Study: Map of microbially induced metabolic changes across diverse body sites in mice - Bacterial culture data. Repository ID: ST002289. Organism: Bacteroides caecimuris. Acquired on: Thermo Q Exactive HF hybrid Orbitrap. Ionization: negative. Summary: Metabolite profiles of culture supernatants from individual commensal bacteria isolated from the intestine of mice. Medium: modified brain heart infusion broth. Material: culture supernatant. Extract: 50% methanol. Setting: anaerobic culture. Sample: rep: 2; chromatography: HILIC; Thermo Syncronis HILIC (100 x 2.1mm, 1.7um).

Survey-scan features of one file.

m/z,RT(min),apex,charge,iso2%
442.675,6.67,1.0e5,-,-
458.649,6.67,1.0e5,-,-
460.646,6.67,1.0e5,-,-
518.604,6.67,9.4e4,-,-
378.033,6.67,8.8e4,-,-
346.726,6.67,8.2e4,-,-
520.601,6.67,8.2e4,-,-
516.607,6.67,6.5e4,-,-
500.633,6.67,6.0e4,-,-
292.805,6.67,5.8e4,-,-
418.661,6.67,5.6e4,-,-
156.877,6.67,4.5e4,-,-
594.534,6.67,4.0e4,-,-
506.624,6.67,3.9e4,-,-
534.578,6.67,3.9e4,-,-
456.652,6.67,3.7e4,-,-
532.581,6.67,3.7e4,-,-
560.588,6.67,3.5e4,-,-
391.137,6.67,2.8e4,-,-
240.792,6.67,2.6e4,-,-
514.610,6.67,2.5e4,-,-
220.797,6.67,2.5e4,-,-
448.666,6.67,2.3e4,-,-
211.873,6.67,2.3e4,-,-
304.741,6.67,2.3e4,-,-
596.531,6.67,2.1e4,-,-
182.834,6.67,2.0e4,-,-
498.636,6.67,1.9e4,-,-
439.716,6.67,1.7e4,-,-
610.507,6.67,1.7e4,-,-
497.675,6.67,1.5e4,-,-
513.648,6.67,1.5e4,-,-
249.100,6.67,1.4e4,-,-
177.912,6.67,1.4e4,-,-
374.680,6.67,1.4e4,-,-
492.719,6.67,1.3e4,-,-
552.549,6.67,1.3e4,-,-
330.752,6.68,1.2e5,-,-
300.747,6.68,1.1e5,-,-
228.812,6.68,1.0e5,-,-
298.750,6.68,8.9e4,-,-
214.835,6.68,8.1e4,-,-
358.706,6.68,7.7e4,-,-
404.684,6.68,7.6e4,-,-
388.710,6.68,7.3e4,-,-
302.744,6.68,7.1e4,-,-
462.643,6.68,6.7e4,-,-
382.719,6.68,6.3e4,-,-
576.562,6.68,6.2e4,-,-
476.619,6.68,6.2e4,-,-
380.030,6.68,5.7e4,-,-
416.664,6.68,5.5e4,-,-
446.669,6.68,5.4e4,-,-
578.560,6.68,4.8e4,-,-
504.627,6.68,4.8e4,-,-
478.617,6.68,4.1e4,-,-
420.658,6.68,3.8e4,-,-
356.709,6.68,3.7e4,-,-
390.707,6.68,2.9e4,-,-
332.749,6.68,2.9e4,-,-
464.640,6.68,2.8e4,-,-
362.700,6.68,2.7e4,-,-
406.681,6.68,2.7e4,-,-
355.161,6.68,2.7e4,-,-
184.831,6.68,2.6e4,-,-
348.723,6.68,2.2e4,-,-
472.625,6.68,2.1e4,-,-
336.713,6.68,1.9e4,-,-
538.572,6.68,1.9e4,-,-
338.710,6.68,1.9e4,-,-
634.521,6.68,1.8e4,-,-
480.614,6.68,1.7e4,-,-
492.594,6.68,1.5e4,-,-
199.856,6.68,1.4e4,-,-
572.568,6.68,1.4e4,-,-
652.492,6.68,1.4e4,-,-
582.554,6.68,1.3e4,-,-
288.767,6.69,1.1e5,-,-
322.072,6.69,9.4e4,-,-
170.854,6.69,7.6e4,-,-
502.630,6.69,5.8e4,-,-
474.622,6.69,5.1e4,-,-
112.897,6.69,4.6e4,-,-
221.902,6.69,4.0e4,-,-
592.536,6.69,3.8e4,-,-
242.789,6.69,3.5e4,-,-
562.586,6.69,3.3e4,-,-
440.678,6.69,3.2e4,-,-
590.539,6.69,3.1e4,-,-
180.859,6.69,2.4e4,-,-
164.874,6.69,2.3e4,-,-
218.800,6.69,2.2e4,-,-
290.765,6.69,2.0e4,-,-
493.950,6.69,1.7e4,-,-
432.638,6.69,1.7e4,-,-
608.510,6.69,1.5e4,-,-
550.552,6.69,1.4e4,-,-
244.786,6.69,1.3e4,-,-
112.896,6.70,1.1e5,-,-
444.672,6.70,7.9e4,-,-
398.693,6.70,6.6e4,-,-
360.703,6.70,6.3e4,-,-
274.791,6.70,5.5e4,-,-
136.861,6.70,5.1e4,-,-
574.565,6.70,4.9e4,-,-
435.991,6.70,3.8e4,-,-
536.575,6.70,3.7e4,-,-
414.667,6.70,3.2e4,-,-
522.598,6.70,3.1e4,-,-
138.859,6.70,2.7e4,-,-
230.809,6.70,2.1e4,-,-
451.965,6.70,1.7e4,-,-
434.635,6.70,1.6e4,-,-
511.920,6.70,1.5e4,-,-
159.844,6.70,1.5e4,-,-
213.870,6.70,1.4e4,-,-
170.855,6.70,1.4e4,-,-
580.557,6.71,2.5e4,-,-
470.674,6.71,2.0e4,-,-
636.518,6.71,1.8e4,-,-
195.759,6.71,1.6e4,-,-
478.148,6.71,1.4e4,-,-
530.584,6.71,1.4e4,-,-
524.595,6.71,1.4e4,-,-
94.907,6.72,7.4e4,-,-
352.761,6.72,4.6e4,-,-
200.047,6.72,2.4e4,-,-
92.922,6.72,2.3e4,-,-
164.796,6.72,2.2e4,-,-
136.894,6.72,1.4e4,-,-
450.706,6.72,1.4e4,-,-
638.515,6.72,1.3e4,-,-
92.911,6.73,1.1e5,-,-
499.202,6.73,1.1e5,1,-
80.974,6.73,1.0e5,-,-
222.029,6.73,9.9e4,-,-
319.081,6.73,8.5e4,-,-
120.927,6.73,6.5e4,-,-
82.972,6.73,4.7e4,-,-
297.100,6.73,4.0e4,-,-
299.972,6.73,3.8e4,-,-
437.988,6.73,3.7e4,1,-
377.040,6.73,3.4e4,-,-
379.037,6.73,2.7e4,-,-
324.912,6.73,2.5e4,-,-
92.934,6.73,2.0e4,-,-
299.097,6.73,1.7e4,-,-
398.739,6.73,1.7e4,-,-
434.998,6.73,1.6e4,-,-
321.074,6.73,1.6e4,-,-
356.755,6.73,1.5e4,-,-
453.962,6.73,1.4e4,-,-
336.168,6.73,1.4e4,-,-
452.969,6.73,1.2e4,-,-
321.078,6.74,4.0e4,-,-
429.197,6.74,2.3e4,-,-
147.044,6.74,2.2e4,-,-
215.867,6.75,2.6e4,-,-
248.032,6.75,2.5e4,-,-
289.943,6.76,8.1e4,-,-
137.035,6.76,5.6e4,-,-
300.045,6.76,4.8e4,-,-
224.026,6.76,3.1e4,-,-
326.909,6.76,2.7e4,-,-
290.016,6.76,2.5e4,-,-
436.995,6.76,2.2e4,-,-
521.184,6.76,2.1e4,-,-
238.841,6.76,2.0e4,-,-
320.085,6.76,1.9e4,-,-
310.000,6.76,1.7e4,-,-
564.583,6.76,1.6e4,-,-
335.055,6.76,1.6e4,-,-
419.155,6.76,1.5e4,-,-
347.975,6.76,1.3e4,-,-
279.108,6.77,9.3e4,-,-
300.119,6.77,7.5e4,-,-
291.940,6.77,5.8e4,-,-
183.847,6.77,4.3e4,-,-
296.799,6.77,3.8e4,-,-
204.042,6.77,3.4e4,-,-
410.719,6.77,3.2e4,-,-
350.764,6.77,3.2e4,-,-
354.758,6.77,3.2e4,-,-
296.064,6.77,2.8e4,-,-
495.947,6.77,2.8e4,-,-
286.139,6.77,2.5e4,-,-
341.145,6.77,2.4e4,-,-
185.844,6.77,2.2e4,-,-
558.591,6.77,2.1e4,-,-
340.781,6.77,2.0e4,-,-
169.069,6.77,1.8e4,-,-
377.121,6.77,1.8e4,-,-
120.928,6.77,1.8e4,-,-
556.311,6.77,1.7e4,-,-
408.722,6.77,1.6e4,-,-
553.905,6.77,1.3e4,-,-
439.985,6.77,1.3e4,-,-
336.787,6.78,8.8e4,-,-
338.784,6.78,5.7e4,-,-
396.742,6.78,3.3e4,-,-
